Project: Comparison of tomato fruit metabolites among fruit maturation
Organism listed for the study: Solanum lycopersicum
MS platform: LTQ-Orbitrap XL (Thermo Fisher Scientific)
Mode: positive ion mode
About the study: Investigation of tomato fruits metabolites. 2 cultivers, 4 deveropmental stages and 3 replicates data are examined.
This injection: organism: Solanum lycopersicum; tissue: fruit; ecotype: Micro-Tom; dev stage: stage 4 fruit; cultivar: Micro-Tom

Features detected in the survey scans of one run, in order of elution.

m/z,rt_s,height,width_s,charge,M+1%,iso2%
238.071,648,5.9e4,9,-,-,-
464.213,648,5.4e4,12,-,-,-
414.045,648,5.3e4,7,-,-,-
223.118,648,5.2e4,12,-,-,-
115.039,648,5.2e4,29,-,-,-
325.113,648,5.2e4,9,-,-,-
441.137,648,5.0e4,12,-,-,-
161.044,648,4.9e4,14,-,-,-
265.023,648,4.4e4,29,-,-,-
344.170,648,3.6e4,12,-,-,-
500.270,650,4.5e4,14,-,-,-
568.260,651,1.5e5,18,1,25,-
457.112,651,6.5e4,13,-,-,-
822.303,651,4.8e4,14,1,36,-
370.171,653,2.5e5,14,1,13,-
335.134,653,1.4e5,14,1,15,-
353.144,653,1.0e5,14,1,11,-
773.214,653,8.5e4,11,1,33,-
449.108,653,4.7e4,11,-,-,-
177.112,653,4.6e4,14,-,-,-
195.088,655,2.5e5,14,-,-,-
434.238,655,8.8e4,13,-,-,-
389.181,655,5.4e4,14,-,-,-
904.265,655,5.2e4,20,1,42,-
198.777,655,3.5e4,11,-,-,-
334.140,655,3.4e4,14,-,-,-
130.526,659,5.3e4,12,-,-,-
132.102,659,5.1e4,12,-,-,-
390.061,659,3.9e4,16,-,-,-
163.060,660,3.1e5,12,-,-,-
549.254,660,2.7e5,12,1,24,-
157.086,660,1.6e5,14,-,-,-
387.201,660,1.4e5,12,1,24,-
194.081,660,1.2e5,10,-,-,-
554.244,660,1.1e5,11,1,18,-
230.102,660,1.1e5,10,-,-,-
359.131,660,1.0e5,12,-,-,-
382.207,660,9.3e4,12,1,17,-
337.149,660,8.0e4,14,-,-,-
414.045,660,6.9e4,9,-,-,-
223.118,660,6.8e4,12,-,-,-
238.071,660,6.3e4,10,-,-,-
280.995,660,6.0e4,24,-,-,-
273.076,660,5.7e4,9,-,-,-
212.092,660,5.2e4,10,-,-,-
391.068,660,5.0e4,14,-,-,-
251.034,660,4.7e4,48,-,-,-
207.138,660,4.3e4,12,-,-,-
343.175,660,4.2e4,12,-,-,-
254.102,660,4.1e4,10,-,-,-
318.227,660,3.7e4,39,-,-,-
361.107,660,3.6e4,14,-,-,-
130.050,662,2.4e5,10,-,-,-
204.087,662,1.8e5,10,-,-,-
143.034,662,1.0e5,56,-,-,-
385.092,662,7.9e4,9,-,-,-
325.113,662,7.9e4,9,-,-,-
161.044,662,6.7e4,10,-,-,-
109.028,662,5.8e4,22,-,-,-
279.988,662,4.7e4,12,-,-,-
123.055,662,4.4e4,41,-,-,-
150.020,662,4.0e4,14,-,-,-
216.123,662,4.0e4,12,-,-,-
200.044,662,3.7e4,12,-,-,-
113.023,662,3.5e4,16,-,-,-
192.123,662,3.4e4,10,-,-,-
406.171,664,6.2e4,11,-,-,-
227.091,664,3.5e4,12,-,-,-
400.218,666,5.5e4,13,-,-,-
380.191,666,5.1e4,18,-,-,-
195.088,667,2.7e5,13,-,-,-
374.145,667,1.9e5,13,1,23,-
387.128,669,1.1e5,11,1,20,-
207.065,669,9.5e4,13,-,-,-
441.175,669,3.6e4,9,-,-,-
321.154,669,3.4e4,13,-,-,-
502.239,671,2.0e5,13,1,25,-
409.110,671,6.1e4,11,-,-,-
432.186,671,5.4e4,11,-,-,-
510.182,671,4.1e4,11,-,-,-
232.191,673,4.6e4,13,-,-,-
406.243,673,3.7e4,34,-,-,-
276.217,675,1.2e5,17,1,10,-
179.070,675,6.9e4,16,-,-,-
470.123,679,5.3e4,15,1,21,-
362.181,681,1.6e5,12,1,22,-
626.229,681,7.3e4,11,1,31,-
285.133,681,7.1e4,13,-,-,-
456.136,681,6.4e4,13,-,-,-
442.228,681,5.7e4,8,-,-,-
702.282,682,9.3e4,13,1,33,-
435.128,682,4.1e4,13,-,-,-
327.303,682,3.6e4,15,-,-,-
548.197,684,7.6e4,14,1,24,-
400.257,685,6.9e4,8,2,50,-
428.155,685,3.8e4,13,-,-,-
160.643,686,1.4e5,7,-,-,-
276.181,686,1.2e5,13,-,-,-
211.133,686,7.6e4,15,-,-,-
561.160,686,4.1e4,13,-,-,-
369.118,686,3.9e4,12,-,-,-
198.777,686,3.9e4,39,-,-,-
390.741,686,3.7e4,10,2,50,-
579.171,686,3.6e4,14,-,-,-
290.160,686,3.5e4,370,-,-,-
357.118,688,2.7e5,13,1,17,-
129.139,688,1.8e5,13,-,-,-
177.666,688,6.4e4,11,2,31,-
279.243,688,5.3e4,13,1,26,-
459.128,688,4.3e4,13,-,-,-
354.325,688,4.3e4,16,-,-,-
374.145,689,1.7e5,14,1,16,-
112.112,689,4.7e4,11,-,-,-
327.298,689,3.5e4,21,-,-,-
394.243,690,1.2e5,12,1,18,-
822.303,690,1.2e5,10,1,36,-
408.223,690,6.7e4,12,-,-,-
442.192,690,6.0e4,13,-,-,-
407.155,690,5.3e4,11,-,-,-
177.164,690,4.3e4,7,-,-,-
371.254,690,4.1e4,12,2,25,-
210.076,690,4.1e4,17,-,-,-
367.196,692,7.4e4,10,-,-,-
187.133,692,7.0e4,10,-,-,-
384.223,692,4.0e4,10,-,-,-
389.155,693,1.2e5,12,1,17,-
476.140,695,1.4e5,18,1,21,-
534.182,695,6.5e4,11,1,25,-
389.217,695,5.6e4,13,-,-,-
197.117,695,4.4e4,100,-,-,-
404.228,697,1.6e5,14,-,-,-
422.202,697,7.4e4,24,1,16,-
353.171,698,1.1e5,11,-,-,-
442.228,698,6.3e4,11,-,-,-
207.138,700,3.1e5,16,1,16,-
355.343,700,2.9e5,13,1,24,-
274.201,700,1.6e5,15,1,12,-
432.259,700,1.0e5,15,1,25,-
905.256,700,6.6e4,11,1,46,-
506.187,700,5.8e4,11,-,-,-
308.113,700,3.5e4,14,-,-,-
169.662,702,2.8e5,13,2,16,-
161.149,702,7.3e4,13,2,25,-
202.090,702,4.1e4,37,-,-,-
327.284,702,3.5e4,35,-,-,-
163.039,703,1.5e5,15,1,11,-
369.191,703,1.2e5,12,-,-,-
251.149,703,6.7e4,12,-,-,-
368.259,703,3.8e4,14,-,-,-
704.297,703,3.8e4,10,-,-,-
434.238,705,1.3e5,18,1,23,-
295.102,705,9.6e4,12,-,-,-
411.162,705,9.1e4,18,1,20,-
794.381,705,8.2e4,9,1,44,-
788.391,705,6.7e4,8,1,35,-
443.100,705,6.3e4,14,-,-,-
191.107,705,6.0e4,14,-,-,-
383.191,705,5.5e4,12,-,-,-
442.092,705,5.1e4,14,-,-,-
413.139,705,4.2e4,12,-,-,-
209.117,706,1.3e5,14,1,13,-
187.123,708,1.3e5,14,1,15,-
392.191,710,1.7e5,12,1,17,-
213.112,710,6.7e4,17,-,-,-
225.112,710,4.7e4,27,-,-,-
404.191,710,3.9e4,11,-,-,-
340.160,712,1.4e5,14,1,17,-
556.239,712,1.1e5,12,1,31,-
341.138,712,5.7e4,12,-,-,-
435.128,712,5.3e4,11,-,-,-
420.223,712,4.8e4,14,-,-,-
246.170,712,4.2e4,109,-,-,-
195.088,714,2.8e5,79,-,-,-
160.141,714,9.8e4,7,-,-,-
464.213,714,5.2e4,12,-,-,-
225.148,715,2.6e5,13,1,15,-
474.260,715,3.6e4,11,-,-,-
404.228,717,2.6e5,13,1,22,-
189.127,717,1.9e5,13,1,12,-
382.207,717,7.7e4,13,-,-,-
232.191,719,2.5e5,11,1,15,-
304.175,719,4.9e4,22,-,-,-
276.217,721,1.6e5,24,1,15,-
346.222,721,4.5e4,325,-,-,-
627.156,723,7.8e4,9,1,33,-
340.197,723,6.7e4,13,-,-,-
437.202,723,6.4e4,13,-,-,-
325.139,724,1.6e5,11,1,19,-
504.219,724,1.6e5,13,1,20,-
391.196,724,3.9e4,9,-,-,-
388.254,728,4.4e4,18,-,-,-
309.191,728,4.2e4,15,-,-,-
387.128,730,1.8e5,13,1,17,-
626.229,730,1.1e5,13,1,26,-
230.175,730,6.4e4,14,-,-,-
572.143,730,6.1e4,11,1,26,-
596.255,730,5.1e4,11,-,-,-
404.155,732,1.6e5,13,1,15,-
207.065,732,1.2e5,13,-,-,-
613.170,732,5.1e4,13,-,-,-
406.243,732,4.8e4,38,-,-,-
524.234,734,4.3e4,13,-,-,-
475.211,734,3.4e4,15,-,-,-
356.191,735,6.5e4,13,-,-,-
584.255,735,3.9e4,13,-,-,-
806.308,735,3.5e4,13,1,51,-
390.139,737,9.4e4,15,-,-,-
400.218,737,8.3e4,13,-,-,-
320.243,737,6.7e4,15,-,-,-
132.102,737,3.9e4,52,-,-,-
130.050,739,2.3e5,15,-,-,-
166.086,739,5.6e4,15,-,-,-
216.123,739,4.0e4,13,-,-,-
816.350,741,2.2e5,11,1,41,8
480.171,741,6.3e4,11,-,-,-
193.086,743,4.5e4,15,-,-,-
389.217,743,3.9e4,13,-,-,-
325.139,743,3.4e4,9,-,-,-
523.202,745,6.0e4,9,-,-,-
199.096,745,3.8e4,27,-,-,-
198.773,745,3.7e4,22,-,-,-
361.149,747,1.7e5,13,1,15,-
420.186,747,6.9e4,13,-,-,-
274.201,748,9.9e4,14,-,-,-
527.286,748,6.3e4,11,-,-,-
436.254,748,3.9e4,28,-,-,-
413.207,748,3.6e4,12,-,-,-
325.113,750,6.8e4,10,-,-,-
414.045,750,6.7e4,10,-,-,-
280.995,750,5.3e4,12,-,-,-
198.097,752,3.1e5,12,-,-,-
204.087,752,2.0e5,12,-,-,-
456.171,752,8.8e4,14,1,17,-
385.092,752,8.2e4,25,-,-,-
238.071,752,7.8e4,12,-,-,-
212.092,752,6.3e4,12,-,-,-
200.044,752,5.4e4,22,-,-,-
635.248,752,4.4e4,12,-,-,-
113.023,752,3.6e4,42,-,-,-
177.055,752,3.5e4,19,-,-,-
151.039,752,3.4e4,22,-,-,-
339.107,753,8.3e4,14,-,-,-
889.261,753,5.6e4,8,1,47,-
265.023,753,5.3e4,26,-,-,-
147.044,753,5.2e4,12,-,-,-
452.249,753,4.2e4,12,-,-,-
1146.754,753,3.7e4,70,-,-,-
191.039,753,3.5e4,53,-,-,-
323.170,755,3.5e4,15,-,-,-
572.143,755,3.3e4,10,-,-,-
384.223,757,1.1e5,12,1,18,-
640.245,757,1.0e5,12,1,28,-
628.245,757,8.7e4,12,1,27,-
582.276,757,5.3e4,17,-,-,-
382.207,759,1.2e5,12,1,13,-
391.196,759,1.1e5,12,1,20,-
390.139,759,8.1e4,15,-,-,-
336.155,759,7.1e4,12,-,-,-
340.197,759,6.6e4,17,-,-,-
205.143,759,6.3e4,9,-,-,-
197.081,759,5.1e4,27,-,-,-
427.144,759,4.9e4,10,-,-,-
355.102,759,4.2e4,15,-,-,-
161.117,759,3.5e4,15,-,-,-
211.133,760,1.3e5,23,-,-,-
445.134,760,8.3e4,13,1,23,-
373.113,760,7.7e4,12,-,-,-
202.123,764,1.8e5,5,-,-,-
536.197,764,8.5e4,11,-,-,-
385.092,764,8.2e4,13,-,-,-
325.113,764,7.9e4,10,-,-,-
414.045,764,5.6e4,13,-,-,-
469.131,765,1.4e5,17,1,23,-
492.207,765,1.0e5,16,1,30,-
223.118,765,6.3e4,12,-,-,-
115.039,765,6.1e4,39,-,-,-
243.052,765,4.4e4,9,-,-,-
333.084,765,4.0e4,6,-,-,-
485.105,765,3.5e4,14,-,-,-
447.150,767,1.6e5,12,1,27,-
484.200,767,6.4e4,14,1,29,-
501.069,767,3.6e4,11,-,-,-
285.097,768,2.3e5,12,1,14,-
337.176,768,1.1e5,12,1,24,-
219.143,768,9.2e4,12,-,-,-
910.319,768,9.1e4,9,1,47,-
315.107,768,9.0e4,12,-,-,-
442.192,768,8.1e4,12,-,-,-
474.586,768,6.5e4,12,3,67,-
259.081,768,5.9e4,12,-,-,-
1055.423,768,4.1e4,11,1,51,-
531.102,768,4.0e4,11,-,-,-
500.061,768,4.0e4,11,-,-,-
702.297,768,3.9e4,11,-,-,-
437.291,770,5.6e4,9,-,-,-
1002.291,770,3.6e4,7,-,-,-
131.049,771,2.9e5,15,1,9,-
453.322,771,1.1e5,13,1,31,-
220.146,771,8.3e4,15,-,-,-
201.112,773,5.3e4,18,-,-,-
422.202,773,4.4e4,10,-,-,-
219.159,774,7.9e4,12,-,-,-
219.140,774,7.8e4,14,-,-,-
180.087,776,2.5e5,12,1,5,-
525.218,776,1.3e5,9,1,24,-
252.087,776,1.3e5,14,1,15,-
512.270,776,1.0e5,11,1,23,-
526.249,776,1.0e5,20,1,26,-
542.244,776,8.0e4,11,1,20,-
325.113,776,7.6e4,11,-,-,-
161.044,776,6.3e4,12,-,-,-
675.320,776,6.1e4,11,-,-,-
414.045,776,6.0e4,11,-,-,-
363.165,776,4.2e4,9,-,-,-
437.202,776,3.9e4,14,-,-,-
125.023,776,3.6e4,14,-,-,-
198.774,776,3.6e4,33,-,-,-
459.129,776,3.6e4,8,-,-,-
143.034,777,1.2e5,111,-,-,-
194.081,777,1.0e5,12,-,-,-
273.076,777,5.9e4,12,-,-,-
166.086,777,5.1e4,12,-,-,-
251.034,777,5.0e4,15,-,-,-
153.127,777,4.4e4,20,-,-,-
225.035,777,3.5e4,25,-,-,-
230.102,779,1.2e5,14,-,-,-
385.092,779,8.2e4,11,-,-,-
238.071,779,7.1e4,12,-,-,-
219.145,779,6.1e4,8,-,-,-
146.053,779,5.0e4,14,-,-,-
128.042,779,4.2e4,29,-,-,-
462.176,780,2.9e5,11,1,21,-
444.165,780,1.1e5,11,1,25,-
378.044,780,3.9e4,20,-,-,-
503.223,782,1.5e5,11,1,21,-
391.196,782,9.0e4,11,-,-,-
188.128,782,6.3e4,13,-,-,-
384.223,782,5.6e4,9,-,-,-
170.118,782,4.5e4,12,-,-,-
486.197,782,3.9e4,13,-,-,-
195.088,784,2.7e5,38,-,-,-
540.229,785,7.7e4,13,-,-,-
462.233,785,4.0e4,11,-,-,-
357.118,785,3.6e4,11,-,-,-
548.234,787,1.6e5,10,1,21,-
356.134,787,8.4e4,15,1,19,-
513.196,787,3.9e4,13,-,-,-
387.128,788,7.0e4,11,-,-,-
369.118,788,4.9e4,15,-,-,-
207.065,788,4.5e4,16,-,-,-
361.089,788,4.0e4,13,-,-,-
384.165,788,3.9e4,12,-,-,-
194.081,790,1.0e5,14,-,-,-
212.092,792,5.9e4,12,-,-,-
128.071,792,3.9e4,14,-,-,-
163.060,793,3.1e5,14,1,6,-
198.097,793,2.7e5,12,1,7,-
180.087,793,2.5e5,14,-,-,-
204.087,793,1.9e5,14,1,7,-
230.102,793,1.3e5,12,-,-,-
385.092,793,7.4e4,12,-,-,-
238.071,793,7.3e4,12,-,-,-
223.118,793,6.0e4,14,-,-,-
273.076,793,5.8e4,14,-,-,-
264.147,793,5.7e4,12,2,36,-
166.086,793,5.6e4,12,-,-,-
452.249,795,1.2e5,11,1,23,-
352.160,795,1.2e5,12,1,16,-
198.776,795,3.6e4,12,-,-,-
337.187,797,1.8e5,11,1,16,-
290.196,797,6.2e4,35,-,-,-
207.102,797,4.6e4,11,-,-,-
404.191,797,3.9e4,16,-,-,-
387.165,797,3.7e4,11,-,-,-
195.088,799,2.5e5,14,-,-,-
172.133,799,5.7e4,25,-,-,-
610.234,799,4.8e4,11,1,35,-
652.281,801,3.0e5,13,1,29,-
189.127,801,6.1e4,11,-,-,-
374.145,801,3.7e4,13,-,-,-
475.211,803,5.2e4,16,-,-,-
578.226,804,8.8e4,15,1,24,-
611.161,804,8.7e4,11,1,27,-
238.071,804,8.0e4,11,-,-,-
444.244,804,6.5e4,13,-,-,-
432.280,804,5.7e4,17,-,-,-
385.092,806,7.8e4,26,-,-,-
414.045,806,6.1e4,26,-,-,-
198.097,808,2.6e5,13,-,-,-
254.102,808,7.3e4,13,-,-,-
109.028,808,6.7e4,15,-,-,-
161.044,808,5.7e4,13,-,-,-
279.988,808,5.4e4,37,-,-,-
742.212,810,2.5e5,13,1,30,-
384.186,810,4.8e4,13,-,-,-
209.154,810,4.7e4,16,-,-,-
195.088,811,2.6e5,26,-,-,-
906.281,811,3.6e4,16,1,37,-
327.304,811,3.4e4,27,-,-,-
492.207,813,1.5e5,13,1,23,-
